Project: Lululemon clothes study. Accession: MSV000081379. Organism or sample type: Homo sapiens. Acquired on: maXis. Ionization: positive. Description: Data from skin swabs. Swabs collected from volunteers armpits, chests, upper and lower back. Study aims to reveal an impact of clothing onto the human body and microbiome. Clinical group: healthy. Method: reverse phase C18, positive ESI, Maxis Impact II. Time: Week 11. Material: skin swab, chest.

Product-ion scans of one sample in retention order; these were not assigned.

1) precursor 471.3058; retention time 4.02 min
strong (>30%): 471.303 371.220 283.150 261.108 233.075 227.131
medium (5-30%): 469.275 469.234 457.270 451.197 438.208 373.228 331.189 248.148 224.133 221.156 218.166 213.122 153.096 151.077 107.050 95.085

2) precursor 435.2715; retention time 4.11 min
strong (>30%): 435.270 401.222 213.113
medium (5-30%): 433.252 433.229 402.224 383.207 370.285 355.228 283.152 267.159 245.138 231.115 229.134 227.170 227.128 226.966 189.114 176.100 173.011 171.102 113.062

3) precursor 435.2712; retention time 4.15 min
strong (>30%): 435.272
medium (5-30%): 433.257 418.261 417.255 390.153 378.217 377.238 361.182 293.206 290.177 272.185 263.099 235.077 233.085 231.197 227.135 217.158 191.064 159.117 147.113 145.104 144.081

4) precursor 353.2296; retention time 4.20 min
strong (>30%): 353.227
medium (5-30%): 351.214 351.144 346.024 334.239 316.233 299.163 297.185 255.270 253.117 245.792 211.094 205.064 195.096 193.085 179.123 171.115 159.072 137.097 123.079 121.101 109.110

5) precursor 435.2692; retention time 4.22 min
strong (>30%): 435.271
medium (5-30%): 433.255 433.218 417.268 381.136 377.238 355.299 228.080 223.130 223.094 221.082 218.135 217.100 209.100 204.122 202.110 179.072 177.042 169.102 141.128 135.118 99.044

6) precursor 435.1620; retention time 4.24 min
strong (>30%): 435.163 433.253
medium (5-30%): 433.222 427.231 418.288 417.256 416.289 401.225 399.242 377.288 364.171 292.204 276.162 243.084 227.127 224.103 216.123 207.071 197.118 182.085 175.150 109.110

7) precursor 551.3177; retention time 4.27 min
strong (>30%): 551.325 549.375 549.309 549.282 548.355 533.065 531.309 515.293 491.260 481.329 350.681 337.205 333.194 288.191 267.154 245.121 207.099 184.073 139.077 125.100 104.112 81.071

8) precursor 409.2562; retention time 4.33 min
strong (>30%): 409.252 407.252 302.215 275.203 170.087 151.067 149.057 127.072 95.083
medium (5-30%): 407.221 367.202 267.178 263.078 259.198 245.052 229.140 203.132 181.116 166.122 151.109 143.103 139.051

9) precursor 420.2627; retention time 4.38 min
strong (>30%): 401.254 385.214 383.235 327.208 259.151 245.147 241.146 235.138 231.163 231.126 229.144 227.131 217.144 203.128 167.071
medium (5-30%): 401.445 242.128 218.152 197.101 195.137 184.061 155.114

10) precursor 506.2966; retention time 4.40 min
strong (>30%): 491.268 488.245 473.268 471.261 470.322 443.222 369.244 317.214 267.154 259.183 245.129 244.152 241.122 239.181 228.137 212.172 204.048 193.082 191.107 189.112 138.102 97.042

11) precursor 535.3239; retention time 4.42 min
strong (>30%): 535.322 533.311
medium (5-30%): 532.287 519.322 519.282 507.323 501.326 490.297 477.284 381.197 357.216 335.184 293.140 265.148 259.205 257.195 249.194 227.132 213.131 207.096 193.104 151.078

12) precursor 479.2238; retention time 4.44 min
strong (>30%): 479.226 477.284 477.240 235.093
medium (5-30%): 459.305 443.414 312.145 302.149 293.199 265.067 229.136 219.111 215.983 212.087 202.112 191.103 189.111 155.105 154.120 129.089 117.089 99.083

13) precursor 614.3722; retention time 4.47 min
strong (>30%): 614.375 537.346 255.233
medium (5-30%): 612.350 441.303 402.271 371.224 351.712 296.197 294.151 285.150 237.220 224.095 216.126 210.166 185.075 177.161 176.104 169.102 157.154 137.097 129.078

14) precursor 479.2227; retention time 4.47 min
strong (>30%): 477.281 477.249 447.702 99.044
medium (5-30%): 477.317 460.270 396.147 330.204 324.190 321.128 305.134 303.154 280.274 268.166 250.198 227.068 214.111 207.129 200.166 191.144 175.113 107.097

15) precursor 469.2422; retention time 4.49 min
strong (>30%): 469.241
medium (5-30%): 467.238 453.243 416.255 389.194 325.227 295.192 295.163 283.159 247.105 232.122 213.121 211.155 211.091 206.131 202.127 177.124 168.083 155.054 151.116 137.094 99.081

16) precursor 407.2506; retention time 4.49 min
strong (>30%): 407.254
medium (5-30%): 405.222 398.223 381.209 363.184 335.144 331.184 304.130 267.162 257.049 226.210 219.144 213.116 207.103 206.198 173.155 157.054 139.051 125.098 107.089 101.056 100.085

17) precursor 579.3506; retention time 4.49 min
strong (>30%): 579.349 577.338
medium (5-30%): 576.300 563.376 560.357 543.380 506.287 479.272 455.319 443.234 371.232 352.040 305.183 257.148 255.146 245.133 244.931 240.124 239.101 221.132 201.114 113.058

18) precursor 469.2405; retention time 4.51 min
strong (>30%): 469.237 467.264
medium (5-30%): 467.319 451.229 435.301 390.181 356.264 311.674 281.132 274.051 267.125 227.133 225.109 219.138 203.150 199.133 159.114 155.064 149.062 141.095 120.088 99.044

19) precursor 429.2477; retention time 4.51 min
strong (>30%): 429.251 395.277 377.270 275.126
medium (5-30%): 427.256 413.243 393.262 379.275 359.253 277.219 271.152 257.181 257.132 247.177 246.114 189.128 181.047 165.130 161.139 155.105 124.048 119.084

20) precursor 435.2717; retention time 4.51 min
strong (>30%): 435.272
medium (5-30%): 433.257 433.225 399.240 396.766 286.203 262.073 251.116 249.106 227.129 213.118 195.099 189.112 179.174 176.105 171.097 147.124 128.050 105.069 97.101 95.085 85.066

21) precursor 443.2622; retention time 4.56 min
strong (>30%): 441.721 425.251 400.298 392.271 255.142 247.117 227.166 227.130 224.082 217.141 205.087 193.084 177.132 175.115 164.076 153.128 135.120 125.057 114.095 107.089 97.101 93.069

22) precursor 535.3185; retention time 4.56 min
strong (>30%): 535.318 533.311 401.224 265.141
medium (5-30%): 518.317 486.234 363.175 361.242 344.214 335.177 327.118 324.092 317.217 298.109 290.171 209.162 209.118 199.099 185.099 168.100 165.088 144.112

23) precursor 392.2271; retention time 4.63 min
strong (>30%): 113.060
medium (5-30%): 392.228 373.218 372.247 311.196 295.227 275.150 272.189 249.191 235.108 221.162 212.073 185.127 182.115 179.108 176.097 163.110 155.112 125.057 109.064 107.097 105.071

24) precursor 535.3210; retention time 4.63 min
strong (>30%): 535.324 347.196 184.077
medium (5-30%): 533.300 519.345 473.294 466.357 463.274 437.251 419.241 387.236 342.267 339.128 289.193 255.143 249.144 233.115 217.138 189.115 159.122 125.006 97.103

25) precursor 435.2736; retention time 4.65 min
strong (>30%): 435.274
medium (5-30%): 433.261 417.271 400.255 399.243 343.148 307.151 303.095 263.038 249.157 245.137 244.183 241.038 237.106 229.149 228.126 223.109 221.117 213.107 207.100 167.116 113.058

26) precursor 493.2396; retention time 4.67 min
strong (>30%): 493.243
medium (5-30%): 491.278 305.137 267.121 249.110 211.132 171.103 93.068
weak (<5%): 490.668 417.214 367.203 318.131 295.188 292.086 245.144 223.097 215.097 209.111 127.081 125.097 109.100 105.052

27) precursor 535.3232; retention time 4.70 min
strong (>30%): 535.320 533.305 518.323 184.075 107.085 93.073
medium (5-30%): 533.259 434.183 419.237 350.946 329.175 266.203 255.174 247.127 227.161 189.137 177.056 169.104 151.117 145.104 140.068 123.065

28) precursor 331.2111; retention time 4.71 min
strong (>30%): 189.111
medium (5-30%): 331.207 329.175 314.268 314.205 313.198 298.205 295.228 295.182 279.196 277.216 238.143 203.124 195.196 177.097 157.123 156.077 143.105 140.119 137.063 109.103 107.083

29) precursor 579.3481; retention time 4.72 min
strong (>30%): 579.347 577.343 207.097
medium (5-30%): 561.339 543.297 513.364 463.256 413.731 411.232 382.197 355.197 319.188 293.226 277.179 257.163 213.095 191.105 151.085 149.099 137.095 135.118 127.110

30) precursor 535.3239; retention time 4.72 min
strong (>30%): 535.325 533.304 277.176 249.146 104.107
medium (5-30%): 532.289 509.334 477.280 433.253 390.212 319.145 311.181 309.172 271.177 245.954 243.114 195.121 193.121 181.087 158.079 135.120 117.076

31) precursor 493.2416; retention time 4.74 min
strong (>30%): 493.241
medium (5-30%): 478.247 477.336 461.254 459.049 436.338 425.306 383.214 305.136 303.168 298.137 271.141 256.200 223.094 207.100 201.164 143.108 135.106 135.083 109.102 107.087 97.066

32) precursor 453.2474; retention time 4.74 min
strong (>30%): 453.247 451.235 227.129
medium (5-30%): 451.282 450.335 415.251 401.253 373.248 363.225 263.125 197.079 189.123 154.064 147.107 125.093 123.039 121.102 121.065 111.082 101.060 97.062 91.060

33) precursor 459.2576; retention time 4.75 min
strong (>30%): 457.240 361.227 353.263 341.173 273.171 255.161 253.139 245.143 227.126 215.131 203.112 189.113 186.158 159.067
medium (5-30%): 331.205 307.189 278.224 159.117 133.100 105.032 99.046 93.068

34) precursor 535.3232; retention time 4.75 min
strong (>30%): 535.327 533.309
medium (5-30%): 518.330 518.281 517.317 500.316 499.343 477.288 421.254 419.236 335.180 327.164 307.156 294.182 246.116 233.078 195.107 184.074 157.089 127.111 125.097 83.043

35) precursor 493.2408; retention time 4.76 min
strong (>30%): 493.237 491.304 477.314
medium (5-30%): 476.314 461.334 394.290 387.326 376.719 373.233 333.197 333.169 332.199 279.138 255.162 229.197 201.153 185.097 169.122 167.104 151.108 139.049 90.993

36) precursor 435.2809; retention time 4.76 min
strong (>30%): 435.278 433.262 121.038
medium (5-30%): 417.030 401.262 397.278 377.201 335.098 300.124 267.110 257.112 233.836 227.127 201.150 184.077 177.116 161.131 139.111 139.077 139.049 109.062 97.100

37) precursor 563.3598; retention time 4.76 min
strong (>30%): 563.359
medium (5-30%): 561.299 560.314 547.359 545.359 528.318 527.307 523.316 509.363 487.294 472.371 457.301 447.250 387.216 365.220 347.222 293.171 251.144 249.118 229.143 227.132 143.107

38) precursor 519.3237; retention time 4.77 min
strong (>30%): 519.327
medium (5-30%): 517.315 516.280 503.336 501.262 498.480 483.263 377.221 359.205 329.164 329.135 322.253 291.191 263.917 256.962 245.145 233.197 221.218 216.132 207.097 133.088 111.078

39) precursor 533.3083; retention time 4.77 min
strong (>30%): 533.302 531.372 531.326 531.293 518.324 499.298 470.253 403.430 365.711 363.214 333.176 298.137 275.200 267.160 263.176 233.071 227.175 223.192 184.073 168.093 151.109 99.046

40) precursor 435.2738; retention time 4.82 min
strong (>30%): 435.279 433.252
medium (5-30%): 415.234 401.252 365.212 317.143 311.178 298.154 251.162 227.121 216.143 209.136 190.118 179.059 178.085 172.134 171.080 161.138 139.050 135.112 121.043 107.050

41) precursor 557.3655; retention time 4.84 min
strong (>30%): 555.308 540.361 539.355 521.302 277.212 246.133 245.139 227.123 207.142 193.124 171.102 169.081 99.048
medium (5-30%): 359.073 351.246 316.277 291.146 249.216 213.125 209.157 155.107 107.082

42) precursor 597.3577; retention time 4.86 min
strong (>30%): 597.366 595.347
medium (5-30%): 594.337 579.355 492.152 427.219 409.250 407.235 337.103 309.204 283.152 252.121 233.149 227.126 211.060 209.154 181.823 174.126 167.106 151.105 131.093 125.099

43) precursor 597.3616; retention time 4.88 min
strong (>30%): 597.361
medium (5-30%): 595.353 595.304 580.359 579.360 501.291 479.271 401.247 354.236 312.188 293.210 283.156 271.227 249.289 195.044 187.118 187.078 176.103 167.067 149.058 141.093 107.083

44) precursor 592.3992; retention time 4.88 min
strong (>30%): 589.380 573.361 555.361 539.351 439.264 399.233 397.217 335.197 278.215 274.144 245.135 227.128 201.123 167.109
medium (5-30%): 537.337 521.341 417.256 302.167 185.124 184.107 181.128 175.110

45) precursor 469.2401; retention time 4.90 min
strong (>30%): 469.242
medium (5-30%): 467.252 419.234 335.161 295.201 279.177 262.125 251.163 250.192 235.169 233.082 225.110 219.135 209.157 207.189 185.121 170.108 159.118 147.985 141.091 123.083 93.076

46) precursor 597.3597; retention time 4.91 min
strong (>30%): 597.359 595.343
medium (5-30%): 579.408 579.358 379.213 365.148 353.196 344.204 305.176 279.159 278.224 243.127 237.155 209.117 207.100 205.164 198.123 150.095 133.105 125.100 117.074 111.057

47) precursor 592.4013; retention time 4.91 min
strong (>30%): 589.296 574.373 573.359 572.344 549.294 399.236 337.226 293.210 277.142 275.206 245.138 227.126 171.101 157.114 107.048
medium (5-30%): 589.366 537.354 367.204 337.198 280.234 232.134 179.144

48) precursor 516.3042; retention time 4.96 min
strong (>30%): 499.289 498.317 496.294 481.283 479.338 477.318 468.914 464.393 441.278 415.738 366.763 325.183 269.193 261.111 258.119 225.100 208.061 176.121 165.096 147.119 99.048 85.062

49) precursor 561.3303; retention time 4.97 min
strong (>30%): 559.326 545.330 544.363 543.319 541.271 506.362 383.202 372.256 371.252 330.176 293.206 291.163 272.152 268.136 249.156 245.139 237.103 213.111 172.096 157.131 97.107 93.072

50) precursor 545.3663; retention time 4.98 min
strong (>30%): 531.287 529.349 529.300 525.358 525.306 507.366 491.343 490.327 455.356 409.264 371.242 370.276 365.228 297.178 285.176 263.124 249.188 217.142 203.127 177.134 135.081 95.087

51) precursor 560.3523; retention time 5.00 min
strong (>30%): 560.356 558.317 519.360 505.322 447.282 446.258 427.259 421.250 363.176 353.207 351.248 346.246 319.186 307.130 243.173 237.115 227.127 213.176 212.137 189.109 175.147 144.088

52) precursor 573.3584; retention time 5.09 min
strong (>30%): 571.313 555.357 537.341 455.264 245.136 228.129 227.128 189.126 183.103
medium (5-30%): 571.278 570.321 539.357 519.338 402.187 261.225 251.059 230.145 211.133 193.124 143.102 109.099 93.070

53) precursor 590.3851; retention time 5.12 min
strong (>30%): 588.362 588.292 575.348 558.336 557.335 555.352 538.349 455.262 415.229 399.237 387.232 367.257 293.212 245.136 227.130 171.104
medium (5-30%): 571.356 400.196 337.239 163.063 155.105 95.085

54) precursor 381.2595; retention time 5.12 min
strong (>30%): 381.262
medium (5-30%): 379.247 361.193 345.261 331.256 316.225 298.226 297.257 275.163 247.174 225.097 221.158 207.137 204.153 194.129 187.145 183.105 167.147 153.096 131.088 123.120 119.088

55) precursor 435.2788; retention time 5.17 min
strong (>30%): 435.280
medium (5-30%): 433.252 416.181 349.209 295.187 279.231 277.170 275.193 254.164 217.152 207.108 187.153 175.152 175.097 142.090 135.090 133.069 129.055 121.102 107.080 101.050 83.050

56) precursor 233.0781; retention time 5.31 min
strong (>30%): 233.077
medium (5-30%): 224.097 179.069 155.111

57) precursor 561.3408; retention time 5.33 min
strong (>30%): 561.341 559.318 559.263 545.313 543.316 505.307 417.226 383.222 335.178 305.221 296.221 284.148 271.132 263.070 255.057 253.117 239.168 213.120 201.148 199.136 109.066 98.073

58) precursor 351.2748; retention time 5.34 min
strong (>30%): 291.245 248.238 232.213 231.212 189.167 149.133 141.098 135.116 123.120 121.104 98.096 95.086
medium (5-30%): 292.251 291.340 279.089 209.166 181.151 175.147 141.121 125.104 107.084 87.053

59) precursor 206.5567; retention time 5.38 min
strong (>30%): 205.053 129.073 105.035
medium (5-30%): 198.005 197.017 196.099 190.017 181.095 179.004 165.111 161.989 160.993 141.090 125.113 117.069 106.038

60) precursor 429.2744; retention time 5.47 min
strong (>30%): 429.274
medium (5-30%): 227.128 139.050
weak (<5%): 413.258 373.265 373.215 361.224 358.225 326.130 305.152 279.232 267.192 221.052 212.105 211.132 211.092 179.110 177.124 161.136 125.095 111.080 95.071

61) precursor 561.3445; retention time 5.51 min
strong (>30%): 559.320 543.323 525.307 447.270 445.231 429.238 377.216 375.225 347.229 306.196 295.105 293.212 291.194 273.168 266.138 245.140 243.176 227.132 155.104 127.103 95.085 81.071

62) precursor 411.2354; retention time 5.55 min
strong (>30%): 411.235 409.255 401.145 337.121 283.171 247.130 221.156 102.995
medium (5-30%): 253.141 237.115 231.061 209.127 199.156 196.146 195.142 167.111 147.121 145.102 137.144 137.114 133.077 99.044

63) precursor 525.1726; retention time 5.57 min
strong (>30%): 525.176 189.129
medium (5-30%): 523.330 523.286 503.276 442.288 385.296 333.098 287.202 257.125 255.162 245.153 231.155 211.132 187.149 185.132 173.124 165.091 150.064 121.105 113.060 105.071
